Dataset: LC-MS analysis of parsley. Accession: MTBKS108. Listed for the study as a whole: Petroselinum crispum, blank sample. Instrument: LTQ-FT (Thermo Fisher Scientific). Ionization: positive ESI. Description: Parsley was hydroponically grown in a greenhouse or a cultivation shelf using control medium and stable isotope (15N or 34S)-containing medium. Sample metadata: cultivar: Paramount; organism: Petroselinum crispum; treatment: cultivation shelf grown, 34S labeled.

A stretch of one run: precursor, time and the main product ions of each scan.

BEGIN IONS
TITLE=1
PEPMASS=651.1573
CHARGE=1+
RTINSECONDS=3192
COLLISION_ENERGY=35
271.1108 999
519.1562 731
520.2917 79
272.1901 79
565.1277 68
433.1261 49
475.1969 42
403.2695 27
501.1890 13
607.2637 11
633.3159 10
END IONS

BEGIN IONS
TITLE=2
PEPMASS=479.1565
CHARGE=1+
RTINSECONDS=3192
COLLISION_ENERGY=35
331.2554 999
347.1354 559
449.1515 485
435.3368 467
461.1636 349
434.2845 218
460.3667 209
442.9757 102
394.1543 93
356.2333 69
439.3511 61
447.4616 61
450.7742 60
317.3456 57
231.2369 57
405.7177 57
441.9215 53
289.1712 49
307.1397 45
446.3629 45
423.2615 41
END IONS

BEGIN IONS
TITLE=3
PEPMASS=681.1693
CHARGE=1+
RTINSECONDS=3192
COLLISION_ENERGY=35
301.1036 999
549.1379 530
286.1612 99
595.1572 70
463.1512 51
505.1604 45
433.2745 22
258.0630 19
662.4198 18
343.2907 16
531.1959 15
663.2901 13
648.3481 12
637.3415 10
END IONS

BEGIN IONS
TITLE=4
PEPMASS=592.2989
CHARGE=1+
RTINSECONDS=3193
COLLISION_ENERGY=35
219.1519 999
574.5170 937
201.1219 709
411.1313 347
573.5804 260
560.2891 181
582.9941 180
191.0219 150
554.2299 134
459.1079 127
548.2003 124
525.9122 118
501.5172 116
415.3405 111
301.2722 100
272.3170 96
395.3170 91
321.0265 91
241.1370 86
565.0452 86
556.2720 81
283.8586 81
END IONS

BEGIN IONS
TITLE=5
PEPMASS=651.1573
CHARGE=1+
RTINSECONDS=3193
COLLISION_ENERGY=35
271.0707 999
272.1300 915
520.1450 716
521.1495 553
273.1625 327
519.1525 213
566.1038 91
434.1290 47
435.0460 41
567.2095 41
477.2416 40
634.4804 29
405.3047 27
433.2060 25
475.3813 24
635.2206 24
608.3434 23
609.3071 21
314.7587 20
404.1966 17
502.3334 14
END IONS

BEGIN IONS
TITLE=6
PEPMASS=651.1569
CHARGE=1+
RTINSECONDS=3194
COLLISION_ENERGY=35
271.1276 999
519.1511 687
520.2499 96
272.1172 87
565.1071 65
433.1130 50
475.1760 37
403.2535 24
501.2059 11
607.2396 11
633.1569 11
END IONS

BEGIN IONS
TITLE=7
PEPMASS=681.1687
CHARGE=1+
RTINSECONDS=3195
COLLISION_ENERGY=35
301.0822 999
549.1328 514
286.0938 110
595.1237 74
463.1404 50
505.2305 45
258.0960 34
433.2797 24
637.1369 17
648.4037 17
531.2427 16
663.2545 16
662.3164 15
343.1717 10
END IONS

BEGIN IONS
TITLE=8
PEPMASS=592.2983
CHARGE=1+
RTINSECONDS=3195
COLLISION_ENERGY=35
219.2062 999
573.9060 990
560.3693 705
574.6483 656
411.3527 560
201.1650 549
303.2390 316
410.6882 310
309.2492 273
270.9178 187
438.4230 157
532.0515 143
556.6815 132
539.5963 132
311.1438 126
547.3215 126
339.3358 124
430.2169 122
503.0452 108
321.2813 102
416.2056 97
237.1696 97
END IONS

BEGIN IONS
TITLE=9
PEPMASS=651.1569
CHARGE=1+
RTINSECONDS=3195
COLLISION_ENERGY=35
272.1073 999
271.0727 984
520.1957 715
521.1569 558
273.1728 318
519.3312 295
566.1955 70
477.1506 58
567.2155 48
476.1797 43
635.0594 42
634.1209 39
434.1685 36
435.1909 34
609.3424 31
433.4099 25
404.1670 23
503.1239 20
502.2838 15
314.1593 15
475.2231 13
405.1865 13
END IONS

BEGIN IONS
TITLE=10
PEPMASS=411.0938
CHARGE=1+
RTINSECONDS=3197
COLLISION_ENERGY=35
162.9584 999
393.3126 159
307.2062 137
144.9796 65
181.0386 25
135.0046 23
213.0437 14
126.9331 13
370.4444 11
395.0898 11
350.9915 11
END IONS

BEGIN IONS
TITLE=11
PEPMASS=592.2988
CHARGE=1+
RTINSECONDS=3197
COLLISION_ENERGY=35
411.1620 999
574.2210 908
219.1985 337
560.2795 239
201.0924 220
575.1901 179
557.0598 105
563.5507 101
191.1231 78
344.2342 75
271.3354 67
545.7021 67
556.0314 66
510.7667 58
234.1256 58
451.4376 55
442.3096 51
412.4087 49
532.3428 48
244.2131 48
477.7994 45
402.0656 45
END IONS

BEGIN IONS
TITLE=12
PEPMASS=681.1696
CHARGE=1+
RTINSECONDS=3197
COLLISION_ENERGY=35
301.1245 999
549.1838 602
302.1317 171
550.2952 122
286.1016 97
595.1038 68
463.1863 43
505.1511 35
433.1701 28
258.1309 20
663.0416 19
596.1219 16
531.2039 14
464.1481 14
287.1138 12
343.0792 11
637.2761 11
664.0967 10
END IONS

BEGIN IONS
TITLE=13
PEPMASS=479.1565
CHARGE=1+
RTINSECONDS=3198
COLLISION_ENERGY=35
462.3836 999
315.2574 449
436.3257 198
331.3564 181
327.1382 137
418.3582 133
452.3486 111
345.1193 110
463.9261 102
168.9646 89
435.3676 88
165.0185 80
317.1385 74
383.1125 66
351.2450 62
456.0772 62
184.0055 60
450.2483 59
190.9632 52
361.2677 48
407.9533 48
392.4372 47
END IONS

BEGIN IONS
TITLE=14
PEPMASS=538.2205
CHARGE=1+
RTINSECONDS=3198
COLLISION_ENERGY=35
506.3112 999
373.2239 165
520.4639 139
465.4238 67
519.8037 47
510.2661 38
357.0362 26
385.3644 24
341.0638 23
478.1494 19
204.1787 17
165.9199 17
273.0583 17
247.2578 15
289.2573 13
494.4475 11
287.1728 10
481.9261 10
290.3075 10
END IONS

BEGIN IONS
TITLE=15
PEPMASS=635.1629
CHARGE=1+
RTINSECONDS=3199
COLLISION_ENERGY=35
255.0591 999
503.1126 900
301.1888 204
549.1528 75
617.2674 59
417.1475 40
616.2597 36
591.1342 22
387.1904 21
487.3707 20
459.1513 18
485.2712 15
297.1226 14
332.1843 12
271.2493 12
599.2925 11
END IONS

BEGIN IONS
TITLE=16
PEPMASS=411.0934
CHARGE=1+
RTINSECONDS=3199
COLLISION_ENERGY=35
162.9173 999
393.1849 144
307.1870 131
145.0260 62
392.4106 39
181.0320 33
126.9065 25
135.0826 14
213.0500 12
END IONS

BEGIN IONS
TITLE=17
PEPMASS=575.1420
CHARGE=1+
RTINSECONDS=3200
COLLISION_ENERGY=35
556.4793 999
557.3795 887
303.2357 315
531.2397 219
327.1227 208
488.2497 183
484.9406 172
493.7217 166
539.1901 148
543.2778 135
566.9946 127
443.5027 126
530.0472 120
410.0759 114
466.2861 105
395.0657 103
483.2794 81
307.0123 80
551.6349 80
487.5216 80
561.1113 79
554.1014 75
END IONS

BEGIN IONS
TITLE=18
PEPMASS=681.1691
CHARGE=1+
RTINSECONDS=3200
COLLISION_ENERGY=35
301.0878 999
549.1864 559
302.2132 170
550.2714 123
286.1090 85
595.1123 71
463.1667 43
505.2269 42
258.1853 25
433.2266 23
596.1337 17
531.1648 16
663.1172 16
343.1901 15
637.1635 15
287.2057 14
506.2659 13
END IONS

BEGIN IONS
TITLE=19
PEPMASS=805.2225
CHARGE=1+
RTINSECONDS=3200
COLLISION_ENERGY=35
519.1329 999
271.1389 658
557.3301 94
433.1785 85
475.2085 36
787.3530 26
539.0504 23
367.1575 21
773.3547 21
786.4136 15
760.9764 13
349.0576 12
629.4764 12
END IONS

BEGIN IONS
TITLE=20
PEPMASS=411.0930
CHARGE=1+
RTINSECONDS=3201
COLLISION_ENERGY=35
162.9497 999
393.1453 160
307.0800 118
144.9231 70
181.0546 41
126.9804 24
213.0952 15
135.0276 12
231.0565 11
END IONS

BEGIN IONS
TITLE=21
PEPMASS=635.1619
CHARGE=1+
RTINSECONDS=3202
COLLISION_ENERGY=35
255.0948 999
503.1586 962
301.1873 315
549.1917 97
616.4626 83
617.3878 56
459.1638 51
417.1397 40
387.2488 35
286.1453 27
599.3124 26
487.3890 25
271.1351 24
297.1562 14
327.1033 13
591.3398 13
332.3448 12
485.1970 12
END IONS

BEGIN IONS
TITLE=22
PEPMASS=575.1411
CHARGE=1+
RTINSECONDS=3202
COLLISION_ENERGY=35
557.4217 999
556.3599 956
445.0693 449
565.4124 272
542.8547 223
427.2349 176
530.3604 172
433.6735 155
533.6262 147
566.4668 141
501.5061 119
424.8408 119
517.6619 111
345.2059 104
406.1565 97
383.3688 97
333.0300 96
553.5073 91
308.1889 90
531.2884 90
552.3250 84
529.1019 83
END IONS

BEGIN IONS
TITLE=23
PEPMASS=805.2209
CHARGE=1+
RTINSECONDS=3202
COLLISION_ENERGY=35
519.1254 999
271.0792 776
433.1767 95
557.2994 68
787.3459 38
719.1574 37
475.2020 28
786.4592 17
773.5196 16
539.3892 12
313.3434 12
501.2329 11
END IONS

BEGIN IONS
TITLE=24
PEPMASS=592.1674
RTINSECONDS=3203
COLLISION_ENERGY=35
411.2548 999
574.5128 591
573.2874 363
271.0710 122
325.3174 122
555.8320 118
395.1459 110
315.2045 100
217.9879 84
547.2875 77
514.1860 74
493.3618 73
398.9533 71
498.7388 67
528.2383 64
415.2302 57
458.9005 57
546.1656 57
391.2719 54
429.3608 53
301.2457 50
273.0507 50
END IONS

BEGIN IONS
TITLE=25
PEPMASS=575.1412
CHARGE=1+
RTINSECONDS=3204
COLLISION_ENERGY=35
557.3224 999
556.2715 833
427.3270 330
565.2432 191
277.3276 190
391.3230 150
512.5477 145
531.2956 138
445.3879 133
540.7390 131
411.2006 118
493.8828 115
393.1610 100
187.1905 100
333.1357 100
497.3565 90
550.3463 90
412.1089 89
239.1155 85
395.1227 85
486.2739 80
435.4726 80
END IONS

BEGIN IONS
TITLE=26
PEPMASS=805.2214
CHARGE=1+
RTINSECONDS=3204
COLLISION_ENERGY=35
519.1373 999
271.0897 647
433.1627 93
557.1981 79
787.3393 37
719.4938 23
475.1782 22
313.0832 12
END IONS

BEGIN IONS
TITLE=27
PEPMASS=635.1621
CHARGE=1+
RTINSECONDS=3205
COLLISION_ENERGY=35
503.1378 999
255.0882 973
301.1220 384
617.2975 124
616.2505 120
549.2065 74
387.2025 66
417.2075 42
271.1773 31
591.2489 31
459.0753 27
332.2213 17
286.0692 16
485.0577 11
309.0805 10
487.4730 10
END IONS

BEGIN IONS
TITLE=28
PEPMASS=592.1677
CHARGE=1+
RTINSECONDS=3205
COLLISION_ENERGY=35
574.4258 999
411.1677 674
573.5200 358
575.4399 232
546.6347 141
547.3625 127
559.9102 120
415.3687 119
290.1445 105
339.0463 93
489.2236 78
180.9072 74
493.6548 73
234.2201 73
567.2232 68
529.5835 68
416.4174 63
270.2053 63
301.1763 63
177.8916 63
491.3873 63
371.2218 59
END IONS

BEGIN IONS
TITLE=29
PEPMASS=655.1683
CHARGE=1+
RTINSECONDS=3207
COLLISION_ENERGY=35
369.1216 999
287.1751 851
207.0294 639
272.1405 206
522.2036 198
329.1635 158
273.1292 133
479.4019 111
636.6892 97
637.4589 96
271.1431 92
521.1454 91
449.1822 84
523.3940 43
274.1227 39
395.2872 30
568.1000 30
283.2125 29
520.1794 28
351.2571 28
491.3897 28
626.9991 26
END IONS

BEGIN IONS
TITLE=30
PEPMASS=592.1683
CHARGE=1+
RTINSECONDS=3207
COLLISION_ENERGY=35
411.1283 999
573.4921 881
574.4084 626
547.5180 383
459.8467 253
575.1237 241
548.4016 217
532.3506 196
330.7491 183
309.8228 165
505.1041 130
559.0128 123
572.5998 117
421.8521 111
347.2279 100
583.9464 98
404.8812 92
375.2306 86
233.1426 80
424.3274 79
538.2098 79
449.2137 79
END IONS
